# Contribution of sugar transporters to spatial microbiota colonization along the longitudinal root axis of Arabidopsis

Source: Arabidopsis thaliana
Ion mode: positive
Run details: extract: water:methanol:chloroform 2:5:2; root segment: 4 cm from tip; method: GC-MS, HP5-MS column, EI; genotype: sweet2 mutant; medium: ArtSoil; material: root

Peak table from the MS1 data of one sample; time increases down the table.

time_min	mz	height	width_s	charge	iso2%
23.41	239.1	2.7e3	5	-	-
23.49	87.9	1.5e3	27	-	-
23.50	98.0	1.2e3	6	-	-
23.51	120.0	3.3e3	2	-	-
23.51	189.0	2.7e3	4	-	-
23.51	137.1	2.3e3	3	-	-
23.51	97.0	7.9e3	6	-	-
23.51	145.1	6.2e3	2	-	-
23.51	107.0	5.2e3	2	-	-
23.51	157.0	3.4e3	3	-	-
23.51	158.0	3.1e3	4	-	-
23.51	199.1	2.4e3	2	-	-
23.51	175.1	2.2e3	3	-	-
23.51	214.1	1.8e3	2	-	-
23.51	469.3	1.6e3	2	-	-
23.51	225.0	1.2e3	2	-	-
23.52	394.4	8.6e3	2	1	9
23.52	91.0	5.5e3	3	-	-
23.52	161.0	4.8e3	4	-	-
23.52	213.1	4.3e3	2	-	-
23.52	121.0	4.3e3	3	-	-
23.52	215.1	4.1e3	2	-	-
23.52	139.1	4.1e3	3	-	-
23.52	130.0	3.0e3	2	-	-
23.52	84.0	2.9e3	3	-	-
23.52	211.0	2.8e3	4	-	-
23.52	354.3	2.3e3	2	-	-
23.52	160.1	2.1e3	2	-	-
23.52	227.1	2.0e3	2	-	-
23.52	344.1	1.9e3	3	-	-
23.52	169.0	1.8e3	3	-	-
23.52	94.0	1.7e3	3	-	-
23.52	187.0	1.6e3	3	-	-
23.52	372.2	1.6e3	2	-	-
23.52	108.0	1.3e3	3	-	-
23.52	118.0	1.2e3	6	-	-
23.52	81.1	9.8e3	3	-	-
23.52	484.4	7.9e3	2	1	11
23.52	159.1	7.8e3	2	-	-
23.52	95.1	6.1e3	3	-	-
23.52	105.0	6.1e3	3	-	-
23.52	93.0	4.7e3	3	-	-
23.52	67.0	3.9e3	3	-	-
23.52	173.1	3.5e3	2	-	-
23.52	351.3	3.4e3	2	-	-
23.52	143.0	3.3e3	3	-	-
23.52	123.1	3.3e3	3	-	-
23.52	155.0	2.4e3	3	-	-
23.52	171.0	2.3e3	2	-	-
23.52	271.1	2.2e3	3	-	-
23.52	106.0	2.0e3	4	-	-
23.52	241.1	1.8e3	2	-	-
23.52	201.1	1.8e3	2	-	-
23.52	185.0	1.7e3	2	-	-
23.52	228.1	1.7e3	2	-	-
23.52	352.3	1.7e3	2	-	-
23.52	229.1	1.5e3	3	-	-
23.52	196.0	1.3e3	4	-	-
23.52	128.0	1.3e3	4	-	-
23.52	122.0	1.3e3	2	-	-
23.52	166.9	1.2e3	17	-	-
23.52	379.3	3.0e3	2	1	12
23.52	243.1	1.6e3	3	-	-
23.52	295.1	1.4e3	2	-	-
23.52	110.0	1.4e3	4	-	-
23.52	109.0	4.1e3	3	-	-
23.52	151.0	1.6e3	21	-	-
23.53	313.0	1.3e3	49	-	-
23.67	217.1	1.1e4	3	1	16
23.67	361.1	4.4e3	2	-	-
23.67	321.1	4.1e3	2	-	-
23.67	129.0	3.5e3	3	-	-
23.67	232.0	2.7e3	2	-	-
23.67	169.0	2.4e3	2	1	22
23.67	271.0	2.2e3	3	-	-
23.67	322.0	1.6e3	2	-	-
23.67	305.1	1.2e3	2	-	-
23.67	393.2	8.3e3	2	1	18
23.67	243.1	2.2e3	2	1	-
23.67	204.0	2.0e3	4	-	-
23.67	362.1	1.9e3	2	-	-
23.67	452.2	1.3e3	2	-	-
23.67	450.2	4.4e3	2	-	-
23.67	451.2	2.2e3	3	-	-
23.69	415.0	1.5e3	4	-	-
23.69	221.0	9.5e3	3	-	-
23.69	430.0	2.7e3	3	-	-
23.69	222.0	2.6e3	3	-	-
23.69	503.1	1.6e3	3	-	-
23.70	355.1	8.6e3	3	1	29
23.70	295.1	3.0e3	3	-	-
23.70	431.0	1.9e3	3	1	-
23.70	369.1	1.5e3	2	-	-
23.70	504.1	1.3e3	2	-	-
23.70	429.1	5.6e3	3	-	-
23.70	223.0	2.2e3	4	-	-
23.70	400.9	1.4e3	3	-	-
23.74	406.0	1.4e3	89	-	-
23.91	219.1	2.4e3	3	-	-
23.91	154.0	1.9e3	100	-	-
23.91	250.0	1.7e3	4	-	-
23.91	173.1	1.0e4	2	-	-
23.91	175.1	7.5e3	2	-	-
23.91	187.1	4.4e3	2	-	-
23.91	169.1	3.4e3	2	-	-
23.91	150.0	3.2e3	3	-	-
23.91	92.0	2.9e3	3	-	-
23.91	181.0	2.9e3	3	-	-
23.91	116.0	2.8e3	3	-	-
23.91	80.0	2.3e3	4	-	-
23.91	84.0	1.8e3	4	-	-
23.91	167.0	1.5e3	3	-	-
23.91	243.1	1.5e3	3	-	-
23.91	198.0	1.4e3	2	-	-
23.91	168.0	1.4e3	2	-	-
23.91	248.1	1.4e3	2	-	-
23.92	83.1	9.2e3	2	-	-
23.92	123.1	9.0e3	2	-	-
23.92	146.1	8.6e3	2	-	-
23.92	67.0	7.9e3	3	-	-
23.92	157.1	7.6e3	2	-	-
23.92	215.1	7.4e3	2	-	-
23.92	189.1	7.0e3	2	-	-
23.92	137.1	6.3e3	2	-	-
23.92	199.1	6.1e3	2	-	-
23.92	132.0	5.9e3	2	-	-
23.92	162.1	5.5e3	2	-	-
23.92	108.1	5.1e3	2	-	-
23.92	99.1	4.9e3	2	1	-
23.92	261.2	4.8e3	2	1	17
23.92	151.1	4.7e3	3	-	-
23.92	229.2	4.0e3	2	-	-
23.92	247.2	3.9e3	2	-	-
23.92	94.1	3.5e3	2	-	-
23.92	205.1	3.3e3	3	-	-
23.92	118.0	3.3e3	2	-	-
23.92	88.9	3.1e3	43	-	-
23.92	196.0	3.1e3	3	-	-
23.92	241.1	3.0e3	2	-	-
23.92	235.1	2.9e3	3	-	-
23.92	176.0	2.7e3	4	-	-
23.92	288.2	2.7e3	2	-	-
23.92	368.3	2.7e3	2	1	-
23.92	139.1	2.7e3	2	-	-
23.92	101.0	2.5e3	3	-	-
23.92	233.1	2.5e3	3	-	-
23.92	142.0	2.3e3	2	-	-
23.92	204.1	2.1e3	3	-	-
23.92	124.1	2.1e3	2	-	-
23.92	330.1	2.0e3	4	-	-
23.92	190.1	2.0e3	3	-	-
23.92	186.1	2.0e3	2	-	-
23.92	301.2	1.8e3	2	-	-
23.92	153.1	1.7e3	3	-	-
23.92	345.1	1.7e3	2	-	-
23.92	339.2	1.4e3	3	-	-
23.92	230.1	1.2e3	2	-	-
23.92	212.0	1.2e3	2	-	-
23.92	111.1	9.7e3	2	1	-
23.92	203.1	8.2e3	2	-	-
23.92	117.0	8.1e3	3	-	-
23.92	155.1	7.6e3	2	-	-
23.92	134.1	6.9e3	3	-	-
23.92	158.0	5.8e3	2	-	-
23.92	125.1	5.6e3	3	-	-
23.92	106.0	5.3e3	2	-	-
23.92	185.1	5.1e3	2	-	-
23.92	171.1	5.1e3	2	-	-
23.92	303.3	4.8e3	2	1	-
23.92	122.1	4.7e3	3	-	-
23.92	144.1	4.5e3	2	-	-
23.92	174.1	4.4e3	2	-	-
23.92	259.2	4.3e3	2	1	-
23.92	136.1	4.2e3	3	-	-
23.92	214.1	4.0e3	2	-	-
23.92	245.2	3.9e3	2	1	-
23.92	274.2	3.5e3	2	-	-
23.92	228.1	3.4e3	2	-	-
23.92	110.1	3.3e3	3	-	-
23.92	82.0	3.3e3	4	-	-
23.92	354.3	3.2e3	2	-	-
23.92	113.0	3.0e3	3	-	-
23.92	287.2	2.9e3	2	-	-
23.92	227.1	2.9e3	3	-	-
23.92	302.2	2.7e3	2	-	-
23.92	231.2	2.7e3	2	-	-
23.92	234.2	2.5e3	2	-	-
23.92	104.0	2.4e3	3	-	-
23.92	183.0	2.4e3	3	-	-
23.92	216.1	2.4e3	3	-	-
23.92	128.0	2.3e3	3	-	-
23.92	182.0	2.3e3	2	-	-
23.92	395.4	2.3e3	2	-	-
23.92	367.3	1.7e3	2	-	-
23.92	180.0	1.5e3	3	-	-
23.92	271.0	1.4e3	5	-	-
23.92	202.1	1.4e3	2	-	-
23.92	68.0	1.4e3	3	-	-
23.92	152.1	1.2e3	3	-	-
23.92	471.4	7.8e3	2	1	12
23.92	201.1	5.2e3	2	-	-
23.92	197.1	4.4e3	3	-	-
23.92	156.0	3.9e3	5	-	-
23.92	200.1	3.0e3	2	-	-
23.92	273.2	3.0e3	2	-	-
23.92	172.1	2.4e3	2	-	-
23.92	165.9	1.6e3	8	-	-
23.92	188.1	1.6e3	2	-	-
23.92	289.2	1.5e3	2	-	-
23.92	242.1	1.2e3	2	-	-
23.93	329.2	6.6e3	3	-	-
23.93	141.1	2.7e3	3	-	-
23.93	484.4	1.7e3	2	-	-
23.93	353.3	1.5e3	2	-	-
23.93	138.1	1.2e3	3	-	-
23.94	312.9	1.4e3	34	-	-
24.01	67.0	2.1e3	20	-	-
24.12	218.1	1.6e3	3	-	-
24.12	96.9	4.4e3	2	-	-
24.26	158.1	1.5e3	3	-	-
24.29	96.9	4.3e3	17	-	-
24.34	156.0	2.4e3	13	-	-
24.36	295.1	3.6e3	4	1	26
24.36	369.1	2.0e3	4	-	-
24.36	221.1	8.6e3	8	1	-
24.36	431.0	1.3e3	10	-	-
24.37	503.1	1.2e3	9	-	-
24.40	430.0	1.8e3	15	-	-
24.49	158.3	1.2e3	1	-	-
24.51	164.0	1.2e3	3	-	-
24.55	165.9	1.2e3	13	-	-
24.59	96.9	4.5e3	11	-	-
24.66	431.1	1.5e3	3	1	-
24.66	355.1	7.8e3	4	1	29
24.66	430.1	2.2e3	4	-	-
24.66	503.1	1.3e3	3	-	-
24.67	429.1	4.4e3	4	-	-
24.67	295.0	2.7e3	4	-	-
24.67	221.1	8.6e3	3	1	-
24.67	361.1	2.2e3	3	1	25
24.67	369.1	1.2e3	3	1	-
24.69	155.0	1.2e3	19	-	-
24.70	104.0	1.3e3	3	-	-
24.75	204.0	2.6e3	3	-	-
24.75	361.1	1.5e3	3	-	-
24.75	156.9	1.4e3	15	-	-
24.76	82.0	2.2e3	81	-	-
24.76	158.9	1.2e3	3	-	-
24.77	271.0	1.2e3	12	-	-
24.80	295.0	1.2e3	6	-	-
24.83	97.9	1.3e3	7	-	-
24.86	156.7	1.4e3	2	-	-
24.87	173.0	1.2e3	4	-	-
24.87	95.1	2.0e3	45	-	-
24.87	139.0	1.3e3	6	-	-
24.92	156.9	1.3e3	13	-	-
24.94	236.1	4.1e3	3	-	-
24.94	238.0	2.1e3	3	-	-
24.94	489.3	1.2e3	1	1	-
24.94	96.9	4.6e3	27	-	-
24.94	71.1	4.0e3	4	-	-
24.94	237.0	2.0e3	3	-	-
24.94	202.9	1.3e3	5	-	-
24.95	179.0	4.7e3	4	-	-
24.95	219.0	3.3e3	3	-	-
24.95	488.3	1.8e3	3	-	-
24.95	84.0	1.4e3	3	-	-
24.95	99.0	1.4e3	4	-	-
24.96	179.9	1.2e3	5	-	-
24.96	158.0	2.3e3	47	-	-
25.01	120.9	1.4e3	52	-	-
25.07	95.0	1.8e3	9	-	-
25.10	176.0	1.5e3	2	-	-
25.11	96.8	4.2e3	5	-	-
25.13	87.9	1.3e3	28	-	-
25.19	165.8	1.5e3	33	-	-
25.21	96.9	4.1e3	9	-	-
25.32	163.9	1.3e3	9	-	-
25.39	180.9	1.2e3	35	-	-
25.40	96.9	4.1e3	7	-	-
25.41	157.8	1.3e3	1	-	-
25.45	95.0	1.4e3	15	-	-
25.46	129.0	2.6e3	9	-	-
25.47	145.0	1.3e3	10	-	-
25.48	158.1	1.4e3	2	-	-
25.53	96.8	4.1e3	2	-	-
25.57	95.0	1.5e3	7	-	-
25.57	295.1	1.7e3	4	-	-
25.58	295.0	1.6e3	4	-	-
25.61	95.1	1.2e3	1	-	-
25.64	96.8	4.5e3	4	-	-
25.65	95.1	1.3e3	2	-	-
25.68	95.1	1.4e3	2	-	-
25.70	333.0	1.2e3	85	-	-
25.75	96.9	3.6e3	2	-	-
25.79	204.0	1.3e3	17	-	-
25.81	165.8	1.4e3	14	-	-
25.82	503.1	1.2e3	4	-	-
25.82	295.0	2.3e3	4	-	-
25.82	357.0	1.8e3	5	1	-
25.82	431.1	1.4e3	5	-	-
25.83	221.1	6.6e3	5	-	-
25.83	222.0	2.0e3	4	-	-
25.83	95.0	1.8e3	10	-	-
25.83	429.1	3.8e3	5	-	-
25.83	430.1	2.0e3	4	-	-
25.92	158.9	1.2e3	7	-	-
25.92	316.2	6.3e3	3	-	-
25.93	96.9	4.1e3	2	-	-
25.94	175.1	3.6e3	6	-	-
25.96	103.9	1.2e3	16	-	-
25.97	190.0	1.2e3	8	-	-
25.97	95.0	1.2e3	4	-	-
26.03	158.0	1.7e3	12	-	-
26.04	120.9	1.3e3	43	-	-
26.05	95.0	1.3e3	7	-	-
26.14	96.8	4.4e3	6	-	-
26.17	125.0	1.2e3	16	-	-
26.21	95.1	1.4e3	19	-	-
26.24	96.9	3.7e3	2	-	-
26.25	158.0	1.6e3	11	-	-
26.32	125.0	1.2e3	16	-	-
26.34	126.0	1.5e3	2	-	-
26.36	165.8	1.3e3	13	-	-
26.38	87.9	1.4e3	28	-	-
26.46	96.8	4.0e3	2	-	-
26.50	96.8	4.0e3	2	-	-
26.56	165.8	1.3e3	15	-	-
26.60	96.8	4.0e3	4	-	-
26.64	158.0	1.6e3	24	-	-
26.65	95.0	1.2e3	10	-	-
26.66	96.9	3.8e3	2	-	-
26.68	383.2	1.2e3	3	-	-
26.68	183.1	1.9e3	4	-	-
26.70	82.0	1.8e3	43	-	-
26.74	165.9	1.5e3	14	-	-
26.80	96.9	4.1e3	3	-	-
26.80	132.0	1.4e3	15	-	-
26.82	85.1	1.2e3	1	-	-
26.93	95.0	1.2e3	3	-	-
